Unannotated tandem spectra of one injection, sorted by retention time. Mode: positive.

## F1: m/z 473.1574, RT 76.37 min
103.0754 (0.069)
116.9678 (0.159)
195.0358 (1.000)
237.0828 (0.218)
267.1190 (0.043)
305.0917 (0.113)
361.1559 (0.599)
417.2186 (0.525)

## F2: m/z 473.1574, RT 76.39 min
194.9701 (0.069)
237.0250 (1.000)
413.2391 (0.130)
415.2252 (0.075)
417.2609 (0.678)
454.5170 (0.064)
455.3711 (0.242)
456.3585 (0.072)

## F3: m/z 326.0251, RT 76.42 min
222.9935 (0.049)
223.9777 (0.062)
224.9785 (0.316)
266.0053 (0.402)
266.9888 (1.000)

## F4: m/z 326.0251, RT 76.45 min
265.1787 (0.166)
266.1317 (1.000)
267.2010 (0.414)
268.2310 (0.113)
284.1980 (0.119)
290.3300 (0.097)
291.3354 (0.073)
307.2787 (0.440)
308.2794 (0.650)
309.3760 (0.207)

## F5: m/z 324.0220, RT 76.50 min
222.9763 (0.179)
264.0028 (0.458)
264.9866 (1.000)

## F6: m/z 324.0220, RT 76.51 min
261.2344 (0.116)
263.0999 (0.197)
264.1091 (0.763)
265.0873 (0.357)
266.1802 (0.220)
281.1608 (0.114)
289.3140 (0.133)
305.3103 (0.908)
306.2443 (1.000)
307.2236 (0.288)

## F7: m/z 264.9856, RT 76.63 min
221.9923 (0.144)
222.9763 (1.000)
223.9778 (0.421)
224.9785 (0.105)
264.9863 (0.443)

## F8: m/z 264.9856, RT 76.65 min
136.9734 (0.080)
193.1287 (0.079)
205.1218 (0.197)
207.1953 (0.157)
219.1783 (0.077)
222.1520 (0.090)
223.1122 (0.138)
229.1601 (0.083)
246.1711 (0.172)
247.1612 (1.000)

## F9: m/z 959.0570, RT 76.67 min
150.8068 (0.062)
359.8445 (0.084)
363.3710 (0.060)
451.3596 (0.064)
603.5276 (0.091)
631.5733 (0.090)
646.7239 (0.096)
659.5950 (0.115)
921.6836 (0.071)
959.0640 (1.000)

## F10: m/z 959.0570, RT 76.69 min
603.6073 (0.089)
631.5848 (0.092)
659.6290 (0.177)
874.6475 (0.129)
899.6406 (0.120)
901.0292 (0.375)
923.1320 (0.085)
940.8851 (0.389)
941.9413 (0.606)
959.0681 (1.000)

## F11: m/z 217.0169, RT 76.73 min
59.0039 (0.141)
114.1341 (0.056)
115.1056 (0.042)
155.0128 (0.367)
157.0846 (1.000)
157.9992 (0.077)
173.0140 (0.396)
175.0755 (0.079)
189.2020 (0.044)
199.0534 (0.504)

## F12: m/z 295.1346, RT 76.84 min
122.9314 (0.098)
177.1574 (0.070)
179.0621 (0.100)
207.1113 (0.075)
235.0483 (0.246)
237.1126 (0.232)
249.0861 (0.063)
259.2098 (0.117)
277.1669 (1.000)
278.2363 (0.125)

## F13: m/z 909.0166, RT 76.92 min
607.7829 (0.241)
625.6786 (0.228)
626.5579 (0.128)
627.6696 (0.244)
823.9313 (0.144)
848.8472 (0.098)
849.8480 (0.314)
851.0029 (1.000)
890.9950 (0.123)
891.9427 (0.177)

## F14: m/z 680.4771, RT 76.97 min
594.9748 (0.135)
595.9034 (0.155)
620.4719 (0.286)
621.4744 (0.142)
622.8227 (0.271)
623.6754 (0.125)
624.4985 (0.333)
635.7858 (0.136)
662.6161 (1.000)
663.6271 (0.486)

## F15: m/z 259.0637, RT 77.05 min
156.9624 (0.370)
159.1530 (0.134)
185.1018 (0.153)
199.0927 (0.404)
200.1857 (0.154)
213.1609 (0.214)
217.0764 (0.630)
239.8138 (0.142)
241.1625 (1.000)
242.1764 (0.375)

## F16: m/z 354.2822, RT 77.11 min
102.9879 (1.000)
175.0239 (0.425)
293.9824 (0.057)
295.0569 (0.043)
296.1829 (0.043)
318.2449 (0.046)
336.3002 (0.245)
337.2995 (0.248)

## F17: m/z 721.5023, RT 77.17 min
184.0729 (1.000)
185.0765 (0.111)
282.3154 (0.092)
310.3462 (0.090)
338.3790 (0.058)
400.9949 (0.053)
520.5800 (0.204)
521.5798 (0.065)
548.6128 (0.070)

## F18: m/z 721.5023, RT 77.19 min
184.0115 (0.242)
520.6985 (0.463)
548.7977 (0.318)
550.7049 (0.202)
636.3614 (0.259)
661.3757 (0.738)
663.5505 (0.244)
702.7001 (0.224)
703.6353 (1.000)
704.6122 (0.272)

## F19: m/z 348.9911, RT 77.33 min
95.0847 (0.724)
109.1010 (0.549)
116.9673 (0.644)
123.0802 (0.599)
138.0003 (0.643)
179.0270 (0.625)
184.9858 (1.000)
264.7824 (0.516)
288.9821 (0.965)
331.2424 (0.835)

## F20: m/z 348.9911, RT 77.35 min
267.0635 (0.229)
289.1690 (0.223)
290.9948 (0.195)
305.2675 (0.123)
307.2025 (0.120)
313.2674 (0.130)
321.3333 (0.113)
330.3124 (0.153)
331.2749 (1.000)
332.2170 (0.139)

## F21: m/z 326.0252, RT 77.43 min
98.9837 (0.154)
183.0222 (0.045)
223.9945 (0.421)
224.9787 (0.591)
233.0357 (0.075)
249.9737 (0.204)
266.0054 (0.181)
266.9854 (1.000)
267.0081 (0.361)
267.9924 (0.109)

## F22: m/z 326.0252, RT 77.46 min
133.0791 (0.057)
183.1086 (0.086)
197.1457 (0.103)
250.9997 (0.302)
253.2147 (0.080)
267.0998 (1.000)
285.1842 (0.118)
308.2640 (0.113)
309.2532 (0.438)
310.3448 (0.125)

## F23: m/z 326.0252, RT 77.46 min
222.9936 (0.046)
223.9777 (0.063)
224.9785 (0.341)
266.0054 (0.417)
266.9888 (1.000)

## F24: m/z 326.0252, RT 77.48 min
265.1497 (0.209)
265.9961 (1.000)
267.0252 (0.436)
268.0645 (0.135)
283.1875 (0.094)
289.3105 (0.123)
290.2991 (0.092)
307.2459 (0.339)
308.2437 (0.621)
309.2580 (0.210)

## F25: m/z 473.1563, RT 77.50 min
103.0752 (0.128)
116.9673 (0.156)
195.0358 (1.000)
237.0823 (0.400)
267.1201 (0.049)
305.0952 (0.063)
320.9641 (0.049)
361.1558 (0.621)
399.2032 (0.050)
417.2179 (0.840)

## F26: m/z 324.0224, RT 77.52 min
222.9763 (0.403)
264.0029 (0.382)
264.9866 (1.000)

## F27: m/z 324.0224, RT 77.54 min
178.9998 (0.211)
180.0319 (0.188)
235.2567 (0.172)
264.0771 (0.749)
265.0554 (0.474)
266.1277 (0.191)
282.1470 (0.208)
305.2367 (0.616)
306.2332 (1.000)
307.2808 (0.251)

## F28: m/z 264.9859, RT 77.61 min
221.9923 (0.118)
222.9763 (1.000)
223.9779 (0.343)
224.9787 (0.052)
264.9864 (0.782)

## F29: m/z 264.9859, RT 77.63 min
123.1123 (0.098)
177.1747 (0.097)
181.0901 (0.135)
205.0571 (0.147)
207.0894 (0.167)
219.1706 (0.084)
223.0964 (0.144)
229.1507 (0.157)
246.1815 (0.189)
247.1306 (1.000)

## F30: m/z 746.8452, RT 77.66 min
124.9999 (0.005)
184.0730 (0.106)
746.8455 (1.000)

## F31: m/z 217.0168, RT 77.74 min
58.9906 (0.257)
115.0616 (0.107)
155.0367 (0.388)
157.0358 (1.000)
157.9892 (0.105)
173.0865 (0.375)
175.0722 (0.123)
175.9943 (0.060)
189.1843 (0.095)
199.1644 (0.426)

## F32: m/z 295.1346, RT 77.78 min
123.0539 (0.094)
179.1019 (0.179)
181.0554 (0.069)
235.1190 (0.234)
237.1419 (0.276)
249.3083 (0.081)
259.2928 (0.113)
267.2162 (0.081)
277.2295 (1.000)
278.2189 (0.074)

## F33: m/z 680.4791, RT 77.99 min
568.3254 (0.108)
595.3884 (0.255)
620.3820 (0.382)
621.4275 (0.188)
622.3995 (0.281)
623.1542 (0.379)
624.5167 (0.468)
636.4034 (0.120)
662.4994 (1.000)
663.4554 (0.585)

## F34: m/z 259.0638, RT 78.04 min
156.9449 (0.210)
185.2275 (0.132)
199.0907 (0.170)
201.0928 (0.173)
203.1016 (0.118)
214.9522 (0.113)
217.0024 (1.000)
240.1269 (0.293)
241.0633 (0.397)
242.0286 (0.231)

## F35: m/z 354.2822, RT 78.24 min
102.9884 (1.000)
175.0049 (0.583)
267.1039 (0.047)
294.2298 (0.064)
336.2919 (0.265)
337.2134 (0.242)

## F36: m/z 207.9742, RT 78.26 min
109.1494 (0.277)
110.9834 (0.419)
151.0024 (0.216)
165.0647 (0.472)
166.0057 (0.441)
166.9650 (0.441)
180.1473 (0.960)
189.1651 (0.396)
190.1563 (0.927)
191.1230 (1.000)

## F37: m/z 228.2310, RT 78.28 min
128.0565 (0.742)
168.1215 (0.602)
170.1849 (0.373)
183.1177 (0.120)
186.0305 (0.427)
187.0534 (0.335)
192.2195 (0.209)
200.1588 (0.097)
210.1495 (1.000)
211.1780 (0.395)

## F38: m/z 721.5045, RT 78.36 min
184.0611 (0.333)
597.7350 (0.158)
637.2236 (0.177)
661.4749 (0.927)
663.4641 (0.474)
664.5620 (0.129)
685.6789 (0.129)
702.9310 (0.331)
703.6813 (1.000)
704.6431 (0.440)

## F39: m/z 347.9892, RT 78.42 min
267.0334 (0.159)
275.2003 (0.112)
289.1628 (0.458)
291.1526 (0.349)
305.2204 (0.165)
306.2448 (0.096)
307.1581 (0.136)
313.2601 (0.089)
330.2499 (0.165)
331.2036 (1.000)

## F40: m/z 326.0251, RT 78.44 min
98.9838 (0.128)
153.0700 (0.044)
223.9944 (0.359)
224.9787 (0.616)
233.0362 (0.071)
249.9738 (0.157)
266.0049 (0.173)
266.9857 (1.000)
267.0092 (0.283)
267.9928 (0.102)

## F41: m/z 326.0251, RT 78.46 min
183.0733 (0.068)
197.1192 (0.121)
250.9688 (0.313)
253.2054 (0.070)
267.0064 (1.000)
269.1120 (0.081)
285.1916 (0.077)
308.2811 (0.077)
309.2474 (0.263)
310.2910 (0.086)

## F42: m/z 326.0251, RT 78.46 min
224.9786 (0.180)
266.0054 (0.442)
266.9890 (1.000)

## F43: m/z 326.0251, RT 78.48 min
252.2008 (0.055)
264.8705 (0.139)
265.9729 (1.000)
266.9959 (0.341)
268.1350 (0.058)
281.1668 (0.053)
284.2169 (0.081)
307.2280 (0.363)
308.1796 (0.443)
309.2642 (0.099)

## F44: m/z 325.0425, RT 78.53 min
181.0911 (0.124)
264.1933 (0.093)
265.0139 (0.885)
265.9927 (0.251)
267.0421 (0.295)
283.1773 (0.101)
289.3355 (0.138)
306.2366 (0.196)
307.2543 (1.000)
308.1881 (0.100)

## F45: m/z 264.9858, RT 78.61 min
135.0270 (0.095)
177.1028 (0.110)
181.0039 (0.095)
205.0532 (0.221)
207.0160 (0.171)
219.1079 (0.106)
223.1172 (0.146)
229.2745 (0.108)
246.1590 (0.211)
247.1610 (1.000)

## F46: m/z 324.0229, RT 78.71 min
222.9763 (0.162)
264.0028 (0.433)
264.9867 (1.000)

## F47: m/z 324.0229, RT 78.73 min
178.9740 (0.261)
180.0188 (0.192)
263.2783 (0.251)
264.0598 (0.727)
265.0294 (0.663)
266.1569 (0.187)
282.1297 (0.157)
305.2407 (0.509)
306.2222 (1.000)
307.1782 (0.230)

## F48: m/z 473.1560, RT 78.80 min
103.0748 (0.091)
104.9920 (0.139)
116.9677 (0.249)
195.0358 (1.000)
237.0827 (0.222)
296.9416 (0.084)
305.0942 (0.192)
325.1611 (0.071)
361.1563 (0.624)
417.2180 (0.713)

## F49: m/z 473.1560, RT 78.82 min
195.0175 (0.112)
237.0258 (1.000)
385.2593 (0.054)
391.3222 (0.068)
413.1648 (0.125)
415.1390 (0.099)
417.2507 (0.702)
454.4268 (0.101)
455.3725 (0.281)
456.3123 (0.053)

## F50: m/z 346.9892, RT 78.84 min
187.0458 (0.134)
249.2273 (0.112)
259.2212 (0.175)
264.9688 (0.118)
286.3231 (0.113)
287.1197 (0.329)
289.1942 (0.360)
304.9763 (0.225)
329.2757 (1.000)
330.2175 (0.144)

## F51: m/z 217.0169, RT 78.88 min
59.0733 (0.137)
114.0506 (0.064)
155.0014 (0.270)
157.0074 (1.000)
157.9394 (0.085)
172.9792 (0.414)
175.1039 (0.135)
175.9647 (0.064)
189.1779 (0.076)
199.1185 (0.453)

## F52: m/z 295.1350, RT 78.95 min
122.9923 (0.104)
136.9795 (0.077)
178.9960 (0.172)
221.2150 (0.066)
235.1102 (0.210)
237.1101 (0.245)
253.1619 (0.062)
259.2437 (0.068)
277.2175 (1.000)
278.1734 (0.083)

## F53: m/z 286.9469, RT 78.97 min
104.9919 (1.000)
177.0672 (0.096)

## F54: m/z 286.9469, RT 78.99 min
104.9012 (1.000)
204.9837 (0.132)
213.1467 (0.097)
227.0716 (0.243)
229.0777 (0.253)
244.0197 (0.093)
245.1251 (0.122)
268.1896 (0.097)
269.1381 (0.615)
270.2095 (0.112)

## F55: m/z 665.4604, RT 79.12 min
352.3929 (0.122)
496.2687 (0.407)
497.2702 (0.516)
548.8676 (0.468)
552.3313 (0.364)
553.3337 (1.000)
566.8731 (0.058)
608.3934 (0.112)
609.3966 (0.594)
646.7250 (0.072)

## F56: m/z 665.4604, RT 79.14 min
552.4069 (0.064)
553.4234 (0.168)
607.0847 (0.139)
608.4272 (0.278)
609.4687 (1.000)
646.9853 (0.101)
647.7073 (0.169)
648.5668 (0.049)

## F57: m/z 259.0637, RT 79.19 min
133.0495 (0.098)
156.9571 (0.396)
177.1666 (0.158)
185.0749 (0.155)
199.0725 (0.323)
203.1332 (0.141)
212.1461 (0.110)
217.0267 (1.000)
241.1879 (0.567)
242.2313 (0.268)

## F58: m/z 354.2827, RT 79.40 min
102.9576 (1.000)
174.9953 (0.484)
294.0940 (0.045)
296.1863 (0.048)
336.2225 (0.250)
337.2184 (0.294)

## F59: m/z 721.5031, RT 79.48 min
110.9131 (0.044)
184.0732 (1.000)
185.0783 (0.091)
207.2115 (0.050)
207.9718 (0.053)
243.0889 (0.041)
350.0830 (0.044)
400.9955 (0.125)
426.0844 (0.044)

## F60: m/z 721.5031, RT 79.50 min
183.9651 (0.376)
636.2504 (0.305)
637.1814 (0.287)
661.5313 (0.574)
662.3124 (0.275)
663.3329 (0.441)
677.8715 (0.167)
702.8688 (0.322)
703.7427 (1.000)
704.7399 (0.255)

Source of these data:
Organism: Homo sapiens
Mass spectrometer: LTQ Orbitrap Velos
This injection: treatment: icMERS-CoV infection; material: Calu-3 2B4 cells; time: 0 hours; method: lipidomics, positive mode
Title: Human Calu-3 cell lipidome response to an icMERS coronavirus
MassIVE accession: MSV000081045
